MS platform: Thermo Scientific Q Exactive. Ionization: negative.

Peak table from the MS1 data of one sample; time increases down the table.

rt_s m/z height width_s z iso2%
367 320.092 6.2e4 9 - -
367 109.030 5.1e4 6 - -
368 225.994 3.4e5 9 - -
368 459.327 3.3e5 11 1 -
368 307.997 3.0e5 10 - -
368 265.075 2.5e5 7 - -
368 363.202 2.4e5 5 1 -
368 379.197 2.1e5 7 1 -
368 238.031 1.5e5 7 - -
368 352.213 1.4e5 5 - -
368 419.229 1.2e5 5 - -
368 120.017 1.2e5 6 - -
368 453.234 1.2e5 3 - -
368 449.239 1.1e5 3 - -
368 495.281 1.0e5 6 - -
368 319.176 9.1e4 5 - -
368 171.027 9.0e4 5 - -
368 137.061 8.8e4 6 - -
368 535.311 8.2e4 5 - -
368 283.060 7.9e4 7 - -
368 321.192 7.7e4 4 - -
368 273.134 7.7e4 8 - -
368 150.056 7.0e4 6 - -
368 554.006 6.8e4 2 - -
368 194.988 6.7e4 3 - -
368 473.074 6.5e4 3 - -
368 479.286 6.4e4 6 - -
368 180.038 6.1e4 5 - -
368 139.077 5.7e4 6 - -
368 345.192 5.2e4 7 - -
368 120.977 5.0e4 10 - -
368 157.012 4.9e4 5 - -
368 235.121 4.9e4 3 - -
368 614.986 4.8e4 6 - -
368 303.181 4.5e4 5 - -
369 437.239 2.0e5 5 1 -
369 99.045 2.0e5 7 - -
369 259.091 1.9e5 2 - -
369 309.068 1.6e5 3 - -
369 391.197 1.5e5 3 - -
369 421.244 1.4e5 5 - -
369 375.202 1.4e5 5 - -
369 111.045 1.2e5 7 - -
369 246.041 1.0e5 3 - -
369 277.129 1.0e5 5 - -
369 215.065 9.6e4 2 - -
369 331.176 9.5e4 5 - -
369 393.213 9.3e4 6 - -
369 395.192 8.5e4 3 - -
369 461.275 8.4e4 4 - -
369 391.071 8.4e4 4 - -
369 511.275 8.2e4 6 - -
369 121.014 8.1e4 6 - -
369 435.259 7.9e4 5 - -
369 163.024 7.8e4 7 - -
369 433.244 7.7e4 3 - -
369 475.254 7.2e4 3 - -
369 301.166 7.1e4 5 - -
369 215.051 7.0e4 14 - -
369 243.124 7.0e4 6 - -
369 197.049 6.7e4 6 - -
369 335.090 6.7e4 4 - -
369 532.982 6.6e4 10 - -
369 373.187 6.5e4 4 - -
369 347.171 6.1e4 5 - -
369 99.047 6.1e4 54 - -
369 137.028 5.7e4 4 - -
369 421.208 5.6e4 3 - -
369 121.066 5.2e4 8 - -
369 419.265 5.2e4 3 - -
369 315.145 5.2e4 5 - -
369 417.249 4.9e4 4 - -
369 331.140 4.8e4 5 - -
369 153.056 4.6e4 10 - -
369 403.197 4.5e4 3 - -
369 360.990 4.4e4 2 - -
369 261.134 4.2e4 7 - -
369 459.260 4.1e4 3 - -
369 247.119 3.9e4 9 - -
369 345.155 3.9e4 5 - -
369 535.291 3.7e4 3 - -
369 94.981 2.9e5 13 - -
369 311.168 2.5e5 6 1 -
369 97.066 2.2e5 7 - -
369 333.155 1.7e5 5 - -
369 417.322 1.7e5 73 - -
369 164.039 1.6e5 6 - -
369 325.184 1.5e5 6 - -
369 317.160 1.4e5 10 - -
369 259.118 1.3e5 6 - -
369 193.065 1.1e5 14 - -
369 297.153 1.1e5 4 - -
369 168.066 1.1e5 5 - -
369 335.171 1.0e5 3 - -
369 165.028 1.0e5 4 - -
369 244.130 9.9e4 2 - -
369 299.150 9.6e4 3 - -
369 321.155 9.3e4 6 - -
369 95.050 9.3e4 6 - -
369 361.187 8.7e4 8 - -
369 377.218 8.6e4 5 - -
369 177.077 8.2e4 4 - -
369 493.265 7.7e4 5 - -
369 217.108 7.0e4 5 - -
369 186.038 6.8e4 2 - -
369 379.234 6.5e4 3 - -
369 233.103 6.3e4 5 - -
369 196.011 6.3e4 4 - -
369 146.024 5.9e4 5 - -
369 403.264 5.9e4 5 - -
369 289.129 5.9e4 5 - -
369 291.145 5.7e4 5 - -
369 451.254 5.4e4 7 - -
369 239.059 5.3e4 10 - -
369 87.045 5.2e4 4 - -
369 333.192 5.1e4 6 - -
369 551.307 5.1e4 3 - -
369 167.071 5.1e4 3 - -
369 415.234 5.0e4 6 - -
369 177.092 4.8e4 4 - -
369 114.020 4.6e4 6 - -
369 409.208 4.5e4 5 - -
369 762.960 4.4e4 7 - -
369 195.102 4.4e4 5 - -
369 127.077 4.3e4 45 - -
369 553.322 4.3e4 5 - -
369 329.160 4.0e4 4 - -
369 387.202 3.9e4 8 - -
369 465.233 3.9e4 5 - -
369 369.085 3.7e4 3 - -
369 287.150 3.5e4 3 - -
370 159.002 2.6e5 6 - -
370 230.039 2.6e5 7 - -
370 105.955 1.7e5 10 - -
370 140.993 1.4e5 5 - -
370 405.213 6.8e4 5 - -
370 450.980 6.5e4 9 - -
370 168.002 6.0e4 7 - -
370 148.950 5.2e4 23 - -
370 407.192 5.1e4 3 - -
370 131.091 5.0e4 23 - -
370 245.103 4.9e4 4 - -
370 249.016 4.9e4 2 - -
370 389.218 4.4e4 3 - -
370 361.223 4.1e4 5 - -
370 83.050 3.6e4 6 - -
370 139.040 3.6e4 21 - -
370 140.982 3.6e4 2 - -
370 190.036 3.4e4 5 - -
370 163.062 1.2e5 9 - -
370 305.192 6.2e4 4 - -
370 110.025 5.4e4 5 - -
370 151.051 4.4e4 22 - -
370 140.749 3.4e4 2 - -
370 140.799 3.2e4 6 - -
371 123.057 9.1e4 152 - -
371 347.103 8.3e4 12 - -
371 224.165 8.2e4 7 - -
371 94.972 5.1e4 28 - -
371 158.910 4.1e4 2 - -
371 239.129 3.7e4 6 - -
371 141.286 3.2e4 4 - -
371 119.035 3.2e5 16 - -
371 148.906 8.1e4 4 - -
371 124.052 6.2e4 40 - -
371 396.949 3.1e4 3 - -
372 128.045 5.9e4 54 - -
372 144.045 4.8e4 44 - -
372 297.103 4.5e4 5 - -
372 108.046 4.3e4 8 - -
372 156.067 3.3e4 25 - -
373 141.000 1.7e5 3 - -
373 110.036 4.1e4 58 - -
373 163.941 3.7e4 21 - -
373 135.045 1.2e5 196 - -
373 368.977 6.7e4 18 - -
373 112.999 4.2e4 24 - -
373 162.940 3.6e4 5 - -
374 183.005 4.3e4 40 - -
374 147.963 4.3e4 5 - -
374 104.021 3.7e5 18 - -
374 119.976 1.3e5 15 - -
374 148.970 7.7e4 8 - -
374 164.042 6.6e4 18 - -
374 164.984 5.3e4 19 - -
374 103.025 4.4e4 15 - -
375 101.981 1.0e5 7 - -
375 139.015 3.5e4 41 - -
375 135.971 8.3e4 22 - -
376 105.955 1.7e5 24 - -
376 152.919 6.0e4 21 - -
376 117.929 5.8e4 11 - -
376 145.971 3.8e4 24 - -
377 150.921 1.5e5 19 - -
377 253.086 1.2e5 11 - -
377 165.038 1.2e5 20 - -
377 124.984 7.9e4 6 - -
377 159.887 7.9e4 12 - -
377 215.115 3.6e4 8 - -
377 122.025 5.1e4 30 - -
377 161.936 3.4e4 14 - -
378 158.939 2.4e5 17 - -
378 106.041 4.9e4 8 - -
378 97.029 4.5e4 189 - -
378 158.989 1.6e5 30 - -
378 202.026 1.4e5 24 - -
378 191.020 7.0e4 19 - -
378 273.134 5.1e4 46 - -
378 135.030 5.1e4 14 - -
378 152.035 4.4e4 41 - -
378 176.984 4.0e4 22 - -
378 142.925 3.2e4 15 - -
378 216.900 3.2e4 21 - -
379 88.004 1.9e5 21 - -
379 103.004 1.2e5 14 - -
379 165.040 6.0e4 22 - -
379 184.919 5.6e4 16 - -
379 352.945 5.0e4 12 - -
379 297.243 4.3e4 157 - -
379 118.030 3.6e4 28 - -
379 145.005 3.5e4 16 - -
379 148.044 3.5e4 24 - -
380 160.935 3.3e5 13 - -
380 153.031 3.5e4 35 - -
380 146.054 3.3e4 14 - -
380 215.092 1.3e5 167 - -
380 314.946 1.2e5 23 - -
380 159.939 9.7e4 13 - -
380 182.920 6.7e4 16 - -
380 116.044 5.3e4 200 - -
380 301.166 4.1e4 18 - -
381 203.023 1.5e5 23 - -
381 177.077 1.3e5 15 - -
381 127.040 1.1e5 173 - -
381 161.082 8.5e4 13 - -
381 213.015 7.6e4 19 - -
381 245.103 7.1e4 163 - -
381 114.020 6.9e4 60 - -
381 220.996 6.7e4 23 - -
381 90.028 4.5e4 19 - -
381 196.025 3.6e4 13 - -
381 163.040 3.2e4 31 - -
381 143.046 8.0e4 12 - -
381 219.007 4.2e4 20 - -
381 125.061 3.5e4 74 - -
382 159.030 5.0e4 11 - -
382 229.108 3.3e4 33 - -
383 143.915 1.5e5 16 - -
383 286.974 7.0e4 26 - -
383 233.103 6.9e4 172 - -
383 191.092 4.7e4 14 - -
383 149.045 4.4e4 28 - -
383 249.047 3.6e4 16 - -
383 96.977 3.5e4 3 - -
383 201.071 3.1e5 10 - -
383 259.119 1.4e5 162 - -
383 236.971 7.3e4 24 - -
383 198.061 7.2e4 11 - -
383 203.092 6.7e4 43 - -
383 232.975 5.1e4 27 - -
383 289.129 4.6e4 40 - -
383 167.044 3.9e4 18 - -
384 127.051 2.4e5 17 - -
384 159.066 2.5e5 52 - -
384 123.946 1.4e5 14 - -
384 116.035 1.1e5 30 - -
384 125.945 9.9e4 12 - -
384 164.035 4.7e4 20 - -
384 83.050 3.4e4 18 - -
385 234.976 1.7e5 27 - -
385 123.947 1.3e5 11 - -
385 125.945 1.0e5 11 - -
385 201.077 8.0e4 172 - -
386 145.118 3.3e4 16 - -
386 105.039 1.6e5 9 - -
386 133.051 1.4e5 11 - -
386 124.899 4.4e4 37 - -
386 203.032 3.1e4 12 - -
387 102.020 6.5e4 17 - -
387 136.040 4.6e4 68 - -
387 180.923 3.5e5 15 - -
387 157.872 2.4e5 12 - -
387 99.926 2.1e5 17 - -
387 182.922 1.3e5 15 - -
387 175.061 1.2e5 85 - -
387 235.973 9.0e4 27 - -
387 290.023 6.4e4 16 - -
387 172.961 4.9e4 25 - -
387 271.228 4.4e4 15 - -
387 247.119 3.3e4 45 - -
387 350.045 3.2e4 12 - -
388 92.975 1.1e5 55 - -
388 138.860 1.0e5 16 - -
388 159.869 9.7e4 11 - -
388 125.855 9.6e4 9 - -
388 72.993 8.8e4 27 - -
388 130.051 6.3e4 21 - -
388 157.871 1.3e5 12 - -
388 141.895 7.4e4 15 - -
388 104.069 6.1e4 20 - -
388 268.041 6.1e4 14 - -
388 208.020 4.4e4 18 - -
389 174.992 2.0e5 26 - -
389 181.014 6.1e4 12 - -
389 144.028 4.3e4 25 - -
390 221.800 3.6e5 24 - -
390 189.013 3.3e5 13 - -
390 225.796 2.1e5 21 - -
390 139.897 1.8e5 24 - -
390 136.862 1.6e5 25 - -
390 188.018 4.4e4 17 - -
390 246.005 3.8e4 5 - -
390 72.009 1.1e5 25 - -
390 227.794 5.5e4 5 - -
390 217.108 5.5e4 49 - -
390 176.817 5.0e4 17 - -
390 269.212 4.7e4 101 - -
390 248.013 4.5e4 14 - -
390 228.799 3.5e4 50 - -
390 226.019 3.1e4 5 - -
391 212.835 3.1e5 26 - -
391 224.803 2.5e5 58 - -
391 132.965 1.6e5 5 - -
391 226.801 1.4e5 45 - -
391 231.060 1.2e5 12 - -
391 125.854 1.0e5 18 - -
391 124.007 9.5e4 6 - -
391 201.113 7.8e4 9 - -
391 137.905 5.6e4 11 - -
391 83.001 5.2e4 61 - -
391 107.045 4.5e4 15 - -
391 225.027 3.6e4 5 - -
391 186.104 1.8e5 382 - -
391 152.986 7.6e4 6 - -
391 178.815 6.0e4 17 - -
392 105.039 1.6e5 10 - -
392 216.830 8.6e4 27 - -
392 171.066 8.5e4 196 - -
393 249.840 5.5e4 11 - -
393 103.031 5.4e4 3 - -
393 128.939 5.4e4 18 - -
393 104.002 5.1e4 11 - -
393 134.895 3.3e4 23 - -
393 240.876 3.2e4 19 - -
393 245.845 1.7e5 9 - -
393 236.879 1.6e5 13 - -
393 130.931 7.2e4 29 - -
393 183.898 3.8e4 13 - -
394 247.843 1.7e5 8 - -
394 238.877 1.4e5 13 - -
394 227.937 1.1e5 5 - -
394 148.052 5.2e4 7 - -
394 141.894 4.7e4 21 - -
394 179.919 4.0e4 25 - -
394 215.838 2.6e5 76 - -
394 202.072 6.8e4 5 - -
394 166.996 6.5e4 4 - -
394 248.999 3.2e4 5 - -
394 332.034 3.2e4 7 - -
395 148.024 1.5e5 6 - -
395 217.836 1.1e5 39 - -
395 105.019 5.0e4 7 - -
395 144.030 4.1e4 22 - -
395 194.906 4.0e4 13 - -
396 140.035 3.6e5 5 - -
396 96.045 2.1e5 5 - -
396 184.025 1.6e5 5 - -
396 182.009 5.2e4 8 - -
396 100.040 4.5e4 11 - -
396 236.988 3.9e4 17 - -
396 288.120 4.8e4 9 - -
396 246.043 3.4e4 8 - -
396 115.940 3.3e4 39 - -
397 140.964 3.8e5 7 - -
397 134.866 3.0e5 56 - -
397 133.064 1.6e5 10 - -
397 250.031 8.8e4 12 - -
397 228.049 5.5e4 11 - -
397 117.010 4.0e4 9 - -
397 102.056 3.6e5 12 1 -
397 132.966 1.5e5 12 - -
397 187.108 3.8e4 5 - -
398 168.028 1.8e5 10 - -
398 125.855 9.3e4 11 - -
398 171.848 4.0e4 31 - -
398 100.032 3.5e4 14 - -
398 129.039 3.3e4 28 - -
398 187.097 2.1e5 12 - -
398 149.056 5.3e4 9 - -
399 125.097 3.8e4 150 - -
400 105.961 4.2e4 122 - -
400 214.833 2.7e5 26 - -
400 117.010 5.4e4 5 - -
400 122.061 4.2e4 18 - -
400 231.023 3.9e4 12 - -
401 299.202 3.4e4 134 - -
401 308.072 1.9e5 13 - -
402 83.001 5.0e4 11 - -
403 118.014 2.0e5 7 - -
403 71.013 3.6e5 10 - -
